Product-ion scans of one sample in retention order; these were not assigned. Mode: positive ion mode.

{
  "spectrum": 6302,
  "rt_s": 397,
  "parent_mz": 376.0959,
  "productMz": [70.0667, 84.0483, 86.0976, 110.0762, 123.0626, 129.1109, 134.0469, 147.1087, 151.0554, 164.0481, 169.9760, 186.0123, 201.1277, 215.1523],
  "RelativeIntensity": [50, 25, 100, 25, 25, 25, 25, 25, 75, 25, 25, 25, 75, 50]
}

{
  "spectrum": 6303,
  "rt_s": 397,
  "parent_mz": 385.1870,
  "productMz": [69.0634, 70.0679, 88.0279, 116.0758, 127.0893, 134.0323, 136.0672, 155.0909, 198.1314, 231.1042, 250.0897, 252.1117, 270.1154, 288.1289],
  "RelativeIntensity": [3, 35, 10, 14, 7, 58, 100, 7, 7, 10, 7, 7, 22, 7]
}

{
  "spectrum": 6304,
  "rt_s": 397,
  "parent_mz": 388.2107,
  "productMz": [70.0679, 71.0916, 87.0574, 100.0431, 111.0470, 129.0583, 134.0371, 136.0639, 175.1227, 184.0853, 213.0999, 215.0801, 255.1242, 388.2068],
  "RelativeIntensity": [25, 25, 25, 47, 31, 46, 19, 19, 25, 19, 25, 19, 37, 100]
}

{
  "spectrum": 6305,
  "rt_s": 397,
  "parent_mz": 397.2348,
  "productMz": [70.0679, 71.0892, 72.0463, 84.0844, 97.0299, 100.0769, 110.0762, 129.1046, 250.1074, 251.1219, 259.2645, 269.1416, 284.1944, 388.2456],
  "RelativeIntensity": [4, 4, 8, 4, 8, 100, 21, 13, 13, 17, 8, 13, 8, 8]
}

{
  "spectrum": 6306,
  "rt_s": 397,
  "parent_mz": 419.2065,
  "productMz": [70.0679, 71.0868, 85.1055, 88.0397, 112.0906, 113.0703, 115.0922, 149.0292, 158.1035, 175.1264, 227.0712, 273.1288, 401.1923, 419.2029],
  "RelativeIntensity": [15, 8, 11, 8, 8, 8, 15, 19, 15, 46, 15, 23, 11, 100]
}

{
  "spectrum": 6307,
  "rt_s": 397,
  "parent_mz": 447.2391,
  "productMz": [70.0679, 102.0577, 112.0891, 116.0713, 158.0982, 175.1264, 226.1214, 255.1085, 269.1393, 287.1445, 332.1712, 403.2188, 429.2237, 447.2396],
  "RelativeIntensity": [6, 6, 3, 6, 6, 42, 6, 10, 15, 12, 8, 5, 6, 100]
}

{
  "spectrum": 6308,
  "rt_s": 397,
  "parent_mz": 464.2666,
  "productMz": [110.0762, 120.0675, 126.0663, 136.0656, 138.0465, 140.1482, 175.1339, 203.1037, 227.1263, 244.1579, 341.0382, 343.0265, 420.1933, 447.2307],
  "RelativeIntensity": [15, 15, 15, 8, 8, 8, 15, 15, 15, 15, 15, 23, 15, 100]
}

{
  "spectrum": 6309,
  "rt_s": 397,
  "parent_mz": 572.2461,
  "productMz": [163.0650, 175.0316, 181.0754, 261.8370, 265.0876, 295.1150, 346.0472, 350.2560, 362.1516, 368.0378, 410.2648, 437.8148, 464.2683, 572.2471],
  "RelativeIntensity": [87, 13, 13, 13, 13, 100, 13, 13, 13, 13, 13, 13, 26, 70]
}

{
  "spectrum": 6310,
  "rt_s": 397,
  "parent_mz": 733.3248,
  "productMz": [44.0179, 86.1015, 163.0704, 168.8163, 184.0815, 189.9953, 231.0999, 275.8810, 278.9450, 293.3336, 295.1029, 572.2505, 635.3383, 733.3256],
  "RelativeIntensity": [3, 3, 3, 3, 9, 3, 3, 3, 3, 3, 3, 9, 100, 46]
}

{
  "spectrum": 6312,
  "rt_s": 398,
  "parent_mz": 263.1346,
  "productMz": [57.0659, 60.0490, 70.0655, 71.0713, 84.0881, 85.0354, 86.0949, 116.0711, 117.0771, 129.1092, 130.0659, 159.1015, 175.1188, 176.1319],
  "RelativeIntensity": [33, 67, 67, 33, 100, 67, 33, 67, 67, 67, 67, 67, 100, 67]
}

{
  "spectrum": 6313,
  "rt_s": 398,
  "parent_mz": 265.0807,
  "productMz": [42.0342, 60.0457, 70.0667, 76.0242, 81.0477, 84.0843, 113.0343, 122.0745, 130.0867, 144.0496, 149.0376, 196.9776, 223.9875, 251.9887],
  "RelativeIntensity": [3, 2, 7, 2, 8, 2, 3, 100, 3, 18, 3, 7, 18, 3]
}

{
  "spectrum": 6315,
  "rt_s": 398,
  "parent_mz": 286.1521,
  "productMz": [70.0667, 84.0443, 86.0610, 110.0716, 114.0586, 129.0677, 142.0561, 168.0847, 175.1206, 185.0435, 189.0954, 259.1510, 269.1251, 276.1748],
  "RelativeIntensity": [100, 5, 25, 5, 5, 5, 5, 5, 8, 5, 52, 5, 5, 5]
}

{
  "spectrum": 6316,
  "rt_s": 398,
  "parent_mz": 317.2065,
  "productMz": [46.0673, 60.0566, 70.0690, 88.0858, 112.0919, 115.0890, 116.0757, 119.0884, 143.0814, 147.0881, 158.0962, 175.1318, 203.1496, 317.2105],
  "RelativeIntensity": [53, 53, 70, 35, 35, 53, 35, 70, 53, 100, 70, 53, 88, 70]
}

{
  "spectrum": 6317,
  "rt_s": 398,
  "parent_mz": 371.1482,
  "productMz": [51.0293, 58.8893, 70.0678, 71.0855, 83.0539, 86.0962, 97.0284, 101.0633, 111.0484, 129.0613, 136.0670, 180.0158, 194.9787, 253.7318],
  "RelativeIntensity": [20, 20, 40, 40, 20, 20, 20, 60, 60, 100, 60, 40, 40, 40]
}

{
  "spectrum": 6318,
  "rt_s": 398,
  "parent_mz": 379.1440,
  "productMz": [70.0619, 104.0191, 110.0760, 129.1076, 130.0370, 132.0690, 135.0869, 136.0654, 143.9923, 147.0608, 148.0459, 150.1583, 167.0895, 233.0629],
  "RelativeIntensity": [20, 100, 20, 20, 20, 20, 20, 20, 20, 40, 20, 20, 40, 60]
}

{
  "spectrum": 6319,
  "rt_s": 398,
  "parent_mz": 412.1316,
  "productMz": [86.0936, 104.1108, 130.0515, 142.0377, 152.0794, 184.0869, 216.0972, 234.1154, 245.0675, 258.1136, 265.1238, 320.0780, 337.1197, 394.1127],
  "RelativeIntensity": [29, 58, 29, 29, 29, 29, 100, 29, 29, 58, 29, 29, 29, 44]
}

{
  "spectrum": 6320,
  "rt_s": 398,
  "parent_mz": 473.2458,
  "productMz": [70.0667, 116.0772, 129.1044, 138.0612, 143.0797, 148.0630, 235.0841, 245.1291, 252.1181, 253.1032, 263.1527, 335.1486, 360.1481, 400.2465],
  "RelativeIntensity": [100, 25, 50, 25, 25, 25, 50, 100, 50, 75, 50, 50, 50, 75]
}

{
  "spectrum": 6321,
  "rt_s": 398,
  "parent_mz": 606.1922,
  "productMz": [101.0732, 120.0273, 171.0843, 186.1060, 194.0731, 211.1102, 243.0477, 258.0685, 261.1003, 286.2898, 329.7368, 330.0865, 345.0933, 606.1895],
  "RelativeIntensity": [4, 4, 22, 4, 4, 4, 9, 9, 4, 4, 4, 4, 4, 100]
}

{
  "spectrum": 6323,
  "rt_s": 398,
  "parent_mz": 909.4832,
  "productMz": [46.0673, 93.9850, 170.9630, 172.8849, 226.1781, 235.2586, 300.7423, 348.0942, 376.9964, 514.0807, 649.1526, 666.2832, 734.1050, 909.4721],
  "RelativeIntensity": [2, 2, 2, 2, 2, 2, 2, 2, 4, 4, 4, 4, 4, 100]
}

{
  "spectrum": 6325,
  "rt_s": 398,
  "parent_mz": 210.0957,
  "productMz": [41.0397, 55.0207, 57.0320, 57.9152, 59.0490, 67.0587, 70.0654, 88.0765, 91.9510, 106.0904, 110.0819, 117.0725, 129.8351, 146.0774],
  "RelativeIntensity": [67, 33, 33, 33, 100, 33, 33, 33, 33, 33, 33, 33, 33, 33]
}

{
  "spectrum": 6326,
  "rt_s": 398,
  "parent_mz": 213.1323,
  "productMz": [70.0666, 116.0741],
  "RelativeIntensity": [100, 6]
}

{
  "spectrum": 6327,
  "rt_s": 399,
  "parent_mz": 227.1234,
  "productMz": [70.0666, 83.0616, 93.0472, 95.0630, 110.0745, 122.0744, 152.0863, 156.0829, 164.0857, 181.1148],
  "RelativeIntensity": [3, 6, 3, 8, 100, 20, 1, 15, 5, 1]
}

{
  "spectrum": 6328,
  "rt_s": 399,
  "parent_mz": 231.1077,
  "productMz": [70.0666, 110.0730],
  "RelativeIntensity": [100, 2]
}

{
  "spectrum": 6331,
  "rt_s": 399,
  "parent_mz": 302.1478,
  "productMz": [60.0555, 70.0678, 84.0456, 109.0771, 112.0874, 116.0786, 123.0546, 127.0891, 130.0642, 141.1079, 155.0907, 169.1010, 175.1243, 245.1268],
  "RelativeIntensity": [3, 100, 3, 3, 3, 3, 3, 14, 3, 5, 4, 4, 5, 7]
}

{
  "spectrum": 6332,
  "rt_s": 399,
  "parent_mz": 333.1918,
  "productMz": [60.0435, 84.0817, 101.1099, 102.0589, 112.0398, 129.1075, 130.0883, 136.0670, 141.1096, 147.1170, 186.1290, 187.1119, 204.1422, 333.1883],
  "RelativeIntensity": [10, 85, 8, 13, 13, 100, 31, 13, 8, 31, 23, 8, 47, 11]
}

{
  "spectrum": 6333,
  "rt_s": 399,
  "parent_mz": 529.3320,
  "productMz": [70.0654, 84.0804, 129.1091, 130.0899, 137.0606, 147.1153, 186.1309, 204.1402, 211.1244, 228.1479, 284.1441, 302.1819, 424.2875, 529.3276],
  "RelativeIntensity": [6, 4, 4, 4, 4, 6, 4, 4, 6, 8, 4, 4, 6, 100]
}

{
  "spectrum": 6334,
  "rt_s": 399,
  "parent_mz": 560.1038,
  "productMz": [70.0654, 72.0628, 97.0311, 104.0893, 136.0654, 137.0672, 147.9740, 181.1394, 232.0962, 348.0862, 428.0562, 524.0833, 529.3341, 542.1044],
  "RelativeIntensity": [2, 2, 15, 2, 100, 2, 2, 2, 3, 82, 40, 6, 11, 3]
}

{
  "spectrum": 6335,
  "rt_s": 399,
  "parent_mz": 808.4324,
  "productMz": [133.1143, 136.0654, 185.0874, 230.1306, 232.0705, 245.8998, 275.1247, 287.8828, 318.7291, 348.0889, 368.3284, 428.0591, 560.3038, 808.4267],
  "RelativeIntensity": [1, 2, 1, 1, 1, 1, 1, 1, 1, 5, 1, 2, 2, 100]
}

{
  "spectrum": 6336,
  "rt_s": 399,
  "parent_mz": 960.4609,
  "productMz": [87.0626, 126.0598, 187.1081, 204.0900, 274.0954, 292.1116, 304.2007, 366.1550, 454.1817, 507.2778, 657.2700, 669.3445, 808.4227, 960.4493],
  "RelativeIntensity": [4, 5, 5, 29, 5, 11, 27, 17, 5, 100, 39, 30, 31, 50]
}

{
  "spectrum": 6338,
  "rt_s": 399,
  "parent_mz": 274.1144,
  "productMz": [46.9471, 70.0278, 84.0456, 99.0559, 107.0639, 108.0521, 125.0740, 135.0656, 145.0685, 153.0706, 169.0664, 171.0861, 181.0657, 199.0779],
  "RelativeIntensity": [17, 35, 69, 69, 35, 35, 100, 52, 52, 69, 97, 69, 35, 92]
}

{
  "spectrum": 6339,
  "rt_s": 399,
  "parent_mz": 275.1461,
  "productMz": [60.0555, 66.9207, 70.0667, 71.0512, 72.0820, 84.0804, 112.0890, 116.0741, 118.0524, 169.0664, 170.0619, 171.0788, 200.0785, 216.0910],
  "RelativeIntensity": [29, 20, 100, 20, 20, 29, 29, 49, 29, 29, 29, 29, 29, 39]
}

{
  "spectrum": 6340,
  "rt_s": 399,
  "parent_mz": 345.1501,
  "productMz": [70.0643, 98.9901, 114.0031, 127.0923, 129.1060, 136.0654, 199.0204, 225.0361, 251.0749, 283.0508, 296.0908, 300.0749, 310.0576, 328.0700],
  "RelativeIntensity": [100, 17, 17, 17, 17, 25, 70, 25, 25, 34, 25, 25, 58, 44]
}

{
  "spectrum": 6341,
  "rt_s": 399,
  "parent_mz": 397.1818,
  "productMz": [70.0690, 72.0438, 97.0298, 100.0782, 101.0732, 110.0731, 110.8559, 120.0519, 136.0687, 185.0607, 199.0184, 250.1027, 310.0675, 345.0985],
  "RelativeIntensity": [2, 4, 4, 100, 2, 7, 2, 2, 4, 4, 4, 16, 4, 7]
}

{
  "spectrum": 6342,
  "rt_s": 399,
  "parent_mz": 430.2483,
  "productMz": [84.0817, 100.0782, 116.0787, 122.0760, 123.0812, 129.1044, 157.0589, 186.1290, 212.1488, 267.1598, 279.1418, 297.1679, 308.1008, 315.1863],
  "RelativeIntensity": [8, 12, 8, 8, 12, 100, 8, 100, 8, 8, 8, 21, 8, 8]
}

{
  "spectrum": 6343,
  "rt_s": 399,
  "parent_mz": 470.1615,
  "productMz": [70.0667, 116.0726, 129.1060, 130.0531, 145.0634, 164.0767, 176.0536, 213.1325, 256.0878, 295.1050, 323.0972, 337.1997, 341.2142, 355.2045],
  "RelativeIntensity": [10, 7, 14, 7, 7, 7, 7, 100, 7, 61, 25, 14, 7, 10]
}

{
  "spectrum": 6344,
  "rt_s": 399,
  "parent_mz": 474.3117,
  "productMz": [60.0827, 70.0690, 74.0629, 84.0843, 101.0732, 129.1028, 130.0883, 143.1217, 189.1611, 213.0914, 230.1584, 295.1122, 323.1831, 474.3113],
  "RelativeIntensity": [3, 2, 2, 2, 2, 9, 3, 3, 5, 3, 5, 3, 3, 100]
}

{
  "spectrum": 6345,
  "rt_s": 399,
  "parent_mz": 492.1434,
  "productMz": [84.0843, 110.0746, 116.8385, 129.1060, 156.0777, 169.0810, 179.0348, 184.0774, 184.2166, 215.0366, 288.1429, 363.0932, 473.8033, 474.3205],
  "RelativeIntensity": [7, 7, 7, 15, 7, 7, 7, 7, 7, 15, 15, 22, 15, 100]
}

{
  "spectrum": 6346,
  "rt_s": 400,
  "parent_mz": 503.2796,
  "productMz": [116.0741, 146.0825, 171.0843, 175.1299, 176.0238, 185.1008, 198.0145, 200.7769, 221.0922, 226.1232, 242.1261, 400.0525, 485.1926, 492.1734],
  "RelativeIntensity": [100, 50, 50, 50, 50, 50, 50, 50, 50, 50, 100, 100, 100, 100]
}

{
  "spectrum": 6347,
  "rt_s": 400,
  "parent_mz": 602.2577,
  "productMz": [213.0914, 214.1328, 240.1141, 241.0951, 258.1136, 280.1219, 327.1339, 345.1429, 399.2434, 408.2458, 456.1848, 584.2433, 585.2425, 602.2582],
  "RelativeIntensity": [11, 11, 11, 11, 27, 11, 100, 11, 11, 27, 16, 22, 16, 99]
}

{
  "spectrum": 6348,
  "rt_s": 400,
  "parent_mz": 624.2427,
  "productMz": [120.0858, 150.9516, 181.0846, 221.0880, 273.0727, 277.7301, 280.0983, 281.0541, 295.1195, 310.1839, 327.1390, 602.2479, 602.3514, 624.2386],
  "RelativeIntensity": [10, 10, 10, 10, 10, 10, 21, 10, 10, 10, 21, 42, 21, 100]
}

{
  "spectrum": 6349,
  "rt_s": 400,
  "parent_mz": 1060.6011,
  "productMz": [55.9787, 72.0796, 118.0753, 120.0827, 146.1929, 216.1385, 265.1261, 302.2284, 318.7618, 326.0646, 341.8999, 624.3510, 843.4180, 1060.6074],
  "RelativeIntensity": [3, 6, 3, 3, 3, 3, 3, 3, 3, 3, 3, 6, 6, 100]
}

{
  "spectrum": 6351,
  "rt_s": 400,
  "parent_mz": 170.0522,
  "productMz": [41.0406, 42.0369, 56.0513, 67.0460, 68.0532, 80.0538, 81.0477, 83.0629, 95.0644, 96.0728, 97.0782, 109.0801, 124.0936, 125.0771],
  "RelativeIntensity": [3, 2, 7, 3, 7, 2, 10, 73, 11, 46, 16, 29, 100, 7]
}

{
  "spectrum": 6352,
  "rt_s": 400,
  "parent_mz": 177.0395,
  "productMz": [68.0532, 70.0643, 71.0725, 74.0073, 83.0642, 85.0419, 88.0053, 92.0184, 95.0616, 96.0701, 97.0796, 114.0796, 124.0904, 134.0988],
  "RelativeIntensity": [14, 59, 100, 9, 14, 41, 9, 9, 9, 27, 9, 23, 84, 19]
}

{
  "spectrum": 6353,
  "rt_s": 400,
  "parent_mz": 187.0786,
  "productMz": [43.0184, 55.0531, 58.0083, 70.0643, 81.0490, 83.0898, 84.0469, 85.0367, 88.0212, 95.0630, 106.0745, 120.8339, 125.0755, 130.0547],
  "RelativeIntensity": [50, 25, 25, 100, 25, 25, 50, 25, 25, 25, 25, 25, 25, 25]
}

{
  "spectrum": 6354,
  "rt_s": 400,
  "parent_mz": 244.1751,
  "productMz": [56.0513, 67.0552, 70.0690, 84.0817, 101.1128, 111.0054, 116.0741, 127.0844, 130.0915, 147.1154, 155.0855, 157.1047, 185.0989, 209.1402],
  "RelativeIntensity": [4, 4, 8, 100, 6, 4, 8, 4, 4, 4, 4, 6, 6, 4]
}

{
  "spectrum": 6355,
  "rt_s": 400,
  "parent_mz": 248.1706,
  "productMz": [43.0212, 44.0505, 67.0506, 70.0266, 71.0654, 74.0617, 84.0817, 87.0560, 97.0409, 101.1114, 126.0188, 129.1076, 130.0931, 147.1256],
  "RelativeIntensity": [5, 5, 5, 11, 5, 72, 100, 11, 16, 11, 11, 11, 22, 16]
}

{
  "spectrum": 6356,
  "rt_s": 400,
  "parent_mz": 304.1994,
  "productMz": [74.0097, 83.0642, 84.0456, 86.0649, 101.0153, 129.0166, 130.0947, 137.0195, 156.0759, 165.0250, 175.0239, 184.0850, 211.0285, 286.0568],
  "RelativeIntensity": [40, 40, 80, 40, 40, 80, 40, 40, 60, 40, 40, 40, 100, 60]
}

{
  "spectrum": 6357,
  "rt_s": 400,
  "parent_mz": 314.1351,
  "productMz": [45.0353, 47.9782, 70.0714, 71.0488, 84.0417, 85.0302, 86.0206, 97.0533, 102.0490, 104.8693, 110.0760, 115.0423, 143.0326, 182.0845],
  "RelativeIntensity": [12, 12, 12, 12, 12, 12, 12, 100, 12, 12, 23, 12, 23, 72]
}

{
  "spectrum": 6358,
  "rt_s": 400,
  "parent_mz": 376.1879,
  "productMz": [40.0678, 69.0703, 86.0988, 110.0362, 111.0350, 128.0526, 134.0484, 136.0769, 164.0965, 183.1119, 243.0827, 245.0851, 263.0912, 340.7653],
  "RelativeIntensity": [10, 10, 100, 29, 19, 19, 19, 19, 19, 19, 29, 29, 19, 19]
}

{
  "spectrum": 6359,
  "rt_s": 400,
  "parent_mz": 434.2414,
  "productMz": [70.0714, 74.0593, 84.0765, 86.0649, 87.0600, 105.0248, 116.0121, 119.0868, 129.1028, 204.1483, 305.1919, 339.1716, 416.2352, 434.2428],
  "RelativeIntensity": [20, 20, 20, 20, 20, 40, 20, 20, 20, 40, 60, 40, 40, 100]
}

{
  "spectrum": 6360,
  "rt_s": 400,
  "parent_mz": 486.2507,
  "productMz": [65.0553, 82.0159, 86.0988, 110.0701, 111.0217, 258.1181, 267.1207, 272.1793, 353.1520, 371.1768, 374.0470, 389.1955, 469.2958, 486.2550],
  "RelativeIntensity": [8, 8, 8, 15, 8, 15, 15, 23, 15, 15, 23, 23, 15, 100]
}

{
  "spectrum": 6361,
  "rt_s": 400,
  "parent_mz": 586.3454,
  "productMz": [54.9634, 86.1014, 96.0177, 107.1395, 115.1252, 116.0787, 180.0912, 195.1710, 215.1479, 218.1597, 227.0794, 240.1489, 386.2759, 486.2612],
  "RelativeIntensity": [50, 100, 50, 100, 50, 50, 50, 50, 50, 50, 50, 50, 100, 100]
}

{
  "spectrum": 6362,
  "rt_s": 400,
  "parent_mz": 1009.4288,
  "productMz": [52.0422, 80.9187, 108.9451, 112.9894, 120.0735, 190.0803, 207.8050, 257.9601, 285.6933, 329.9359, 352.8801, 586.3717, 675.8798, 1009.4254],
  "RelativeIntensity": [2, 2, 2, 2, 2, 2, 2, 2, 5, 2, 2, 5, 5, 100]
}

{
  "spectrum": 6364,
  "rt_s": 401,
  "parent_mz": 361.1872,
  "productMz": [70.0690, 84.0830, 88.0396, 100.0430, 101.1128, 129.1092, 130.0899, 134.0695, 136.0687, 147.1137, 226.1443, 245.1225, 258.0527, 262.1528],
  "RelativeIntensity": [24, 100, 37, 24, 24, 61, 49, 24, 24, 61, 24, 24, 24, 24]
}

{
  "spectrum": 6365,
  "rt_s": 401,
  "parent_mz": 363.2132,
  "productMz": [57.0734, 60.0457, 70.0643, 84.0804, 112.0875, 130.0867, 140.0831, 147.1171, 175.1299, 215.7502, 258.1566, 346.1906, 361.1863, 363.2110],
  "RelativeIntensity": [25, 25, 75, 75, 50, 50, 50, 75, 50, 50, 50, 75, 50, 100]
}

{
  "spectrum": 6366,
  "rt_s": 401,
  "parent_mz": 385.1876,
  "productMz": [70.0667, 88.0225, 116.0711, 127.0875, 134.0305, 136.0654, 155.0838, 171.0843, 196.0713, 198.1292, 213.0935, 231.1082, 270.1197, 288.1309],
  "RelativeIntensity": [100, 9, 43, 16, 26, 36, 22, 8, 6, 17, 12, 15, 66, 8]
}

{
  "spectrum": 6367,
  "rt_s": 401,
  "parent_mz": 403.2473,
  "productMz": [70.0667, 72.0808, 134.0354, 136.0654, 160.0673, 175.1299, 198.1252, 231.1082, 239.1590, 256.1980, 257.1842, 270.1197, 274.1978, 403.2465],
  "RelativeIntensity": [55, 22, 22, 33, 22, 22, 22, 22, 22, 22, 22, 70, 33, 100]
}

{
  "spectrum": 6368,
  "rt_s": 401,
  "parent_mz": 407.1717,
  "productMz": [68.9746, 70.0678, 84.0430, 86.0037, 90.0541, 126.0598, 129.1060, 130.0547, 135.0346, 175.0202, 189.0393, 213.1284, 272.1816, 403.2295],
  "RelativeIntensity": [33, 67, 33, 33, 33, 33, 33, 67, 33, 67, 67, 100, 67, 100]
}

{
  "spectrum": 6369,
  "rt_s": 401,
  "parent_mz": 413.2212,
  "productMz": [70.0702, 74.0629, 84.0443, 89.9327, 110.0701, 116.0757, 130.0515, 136.0670, 141.1013, 156.0794, 169.8036, 227.1069, 298.1475, 301.1544],
  "RelativeIntensity": [50, 50, 50, 50, 50, 100, 50, 50, 50, 100, 50, 100, 100, 100]
}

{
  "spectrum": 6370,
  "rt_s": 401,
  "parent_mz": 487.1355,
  "productMz": [70.0714, 152.0413, 179.0498, 189.0335, 226.1676, 233.0737, 242.1261, 249.0991, 283.1880, 308.1057, 324.0933, 343.2473, 368.0481, 469.2806],
  "RelativeIntensity": [27, 36, 18, 18, 100, 18, 18, 18, 18, 36, 18, 36, 18, 27]
}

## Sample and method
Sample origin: Homo sapiens
Instrument: ABI Sciex 6600 TripleTOF
Strain: MCF-7
Material: breast cancer cells
Genotype: YEATS9 knockdown
Sample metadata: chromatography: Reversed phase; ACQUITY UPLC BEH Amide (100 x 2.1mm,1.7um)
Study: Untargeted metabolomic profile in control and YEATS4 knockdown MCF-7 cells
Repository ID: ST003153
